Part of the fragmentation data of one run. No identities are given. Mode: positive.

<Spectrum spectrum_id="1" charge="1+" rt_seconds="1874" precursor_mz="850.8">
<mz>791.4 577.3 578.6 552.4 817.4 519.0 731.5 783.5 595.8 370.7 790.7 805.6 734.8 828.0 569.5 722.3 555.4 685.5 833.4 793.0 693.3 536.1 850.8 695.8 726.4 718.7 808.5 675.1 527.5 593.7 551.6 593.1 495.2</mz>
<intensity>1.00 0.31 0.28 0.27 0.22 0.15 0.13 0.13 0.13 0.13 0.12 0.12 0.12 0.11 0.11 0.11 0.11 0.10 0.10 0.10 0.09 0.08 0.07 0.07 0.07 0.06 0.06 0.05 0.04 0.04 0.04 0.03 0.03</intensity>
</Spectrum>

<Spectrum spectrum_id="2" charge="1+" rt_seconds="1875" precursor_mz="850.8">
<mz>850.4 577.4 790.4 551.6 815.5 730.6 509.8 622.7 646.7 688.8 409.2 731.8 381.2 832.0 714.0 589.0 550.3 765.3 311.2 430.8 552.1 568.6 713.4</mz>
<intensity>1.00 0.21 0.11 0.06 0.05 0.04 0.02 0.02 0.02 0.02 0.01 0.01 0.01 0.01 0.01 0.01 0.01 0.01 0.01 0.01 0.01 0.01 0.01</intensity>
</Spectrum>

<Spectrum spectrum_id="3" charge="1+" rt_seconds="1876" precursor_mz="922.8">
<mz>922.6 639.5 319.3 786.4 854.3 637.7 802.6 805.6 862.5 640.6 795.6 863.2 446.7 876.7</mz>
<intensity>1.00 0.41 0.18 0.05 0.04 0.03 0.03 0.02 0.02 0.02 0.02 0.02 0.02 0.01</intensity>
</Spectrum>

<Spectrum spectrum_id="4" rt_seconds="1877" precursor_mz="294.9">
<mz>226.8 295.3 277.0 251.2 267.2 276.2 158.9 209.3 252.1 224.0 259.3 177.0 225.1</mz>
<intensity>1.00 0.27 0.11 0.06 0.06 0.05 0.05 0.05 0.04 0.03 0.03 0.03 0.03</intensity>
</Spectrum>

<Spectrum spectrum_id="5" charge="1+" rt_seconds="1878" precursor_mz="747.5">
<mz>689.5 731.2 520.4 439.2 521.5 492.9 715.9 519.3 691.5 409.4 470.5 495.3 494.5 619.3 690.9 513.3 703.5 587.7 493.6 553.3 731.8 669.4 469.3 569.5 585.3 384.2 633.6 720.7</mz>
<intensity>1.00 0.49 0.47 0.45 0.38 0.34 0.32 0.29 0.21 0.21 0.16 0.13 0.09 0.09 0.08 0.08 0.07 0.07 0.06 0.06 0.06 0.05 0.05 0.05 0.04 0.04 0.04 0.04</intensity>
</Spectrum>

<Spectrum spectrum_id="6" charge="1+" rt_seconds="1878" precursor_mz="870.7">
<mz>870.6 613.6 319.2 614.5 808.4 852.2 293.2 734.9 634.8 666.4 788.0 437.9 817.0 586.3 550.4 585.5 833.6 810.6 446.9 578.6 612.8 636.1</mz>
<intensity>1.00 0.16 0.06 0.04 0.02 0.02 0.02 0.02 0.01 0.01 0.01 0.01 0.01 0.01 0.01 0.01 0.01 0.01 0.01 0.01 0.01 0.01</intensity>
</Spectrum>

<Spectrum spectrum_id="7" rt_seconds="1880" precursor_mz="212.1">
<mz>170.1 212.1 195.1 119.0 93.9 152.1 194.1</mz>
<intensity>1.00 0.92 0.34 0.34 0.23 0.06 0.06</intensity>
</Spectrum>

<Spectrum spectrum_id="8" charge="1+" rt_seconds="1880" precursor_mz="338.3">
<mz>256.2 321.2 303.3 338.3 268.3 191.1 254.3 282.3 177.3 320.1 233.2</mz>
<intensity>1.00 0.56 0.47 0.22 0.07 0.05 0.04 0.04 0.03 0.03 0.03</intensity>
</Spectrum>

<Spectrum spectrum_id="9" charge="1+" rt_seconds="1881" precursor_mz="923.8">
<mz>923.7 639.4 863.3 640.4 641.5 749.3 803.6 803.0 855.2 319.2 718.7 650.7 747.5 786.7 736.8 792.8</mz>
<intensity>1.00 0.05 0.04 0.03 0.02 0.02 0.01 0.01 0.01 0.01 0.01 0.01 0.01 0.01 0.01 0.01</intensity>
</Spectrum>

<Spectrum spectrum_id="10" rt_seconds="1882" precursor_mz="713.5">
<mz>713.4 513.2 645.6 653.4 567.5 644.9 685.3 417.2 630.1 502.2 555.8 629.3 562.2 375.3 696.4 695.3 437.2 485.2 517.2 595.0 571.0 555.2 284.2 535.8 539.7 620.3 655.9 668.5 523.4</mz>
<intensity>1.00 0.13 0.04 0.03 0.02 0.02 0.02 0.02 0.02 0.01 0.01 0.01 0.01 0.01 0.01 0.01 0.01 0.01 0.01 0.01 0.01 0.01 0.01 0.01 0.01 0.01 0.01 0.01 0.01</intensity>
</Spectrum>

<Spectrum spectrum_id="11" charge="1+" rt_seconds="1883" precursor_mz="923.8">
<mz>641.5 639.5 923.8 319.3 640.4 627.4 625.6 642.6 321.3 667.7 907.4 748.9</mz>
<intensity>1.00 0.68 0.16 0.12 0.10 0.09 0.08 0.06 0.06 0.04 0.04 0.03</intensity>
</Spectrum>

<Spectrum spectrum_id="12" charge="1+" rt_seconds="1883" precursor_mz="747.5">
<mz>519.3 469.3 747.4 689.4 703.5 687.4 335.6 557.4 494.7 627.5 567.4 729.7 604.2 495.4</mz>
<intensity>1.00 0.50 0.12 0.06 0.05 0.05 0.05 0.05 0.04 0.04 0.04 0.04 0.03 0.03</intensity>
</Spectrum>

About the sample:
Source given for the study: sea water
MS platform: TSQ Vantage (Thermo Scientific)
Material: surface seawater
Method: reverse phase LC, TSQ Vantage SRM, ESI
Setting: coastal bay, surface water
Data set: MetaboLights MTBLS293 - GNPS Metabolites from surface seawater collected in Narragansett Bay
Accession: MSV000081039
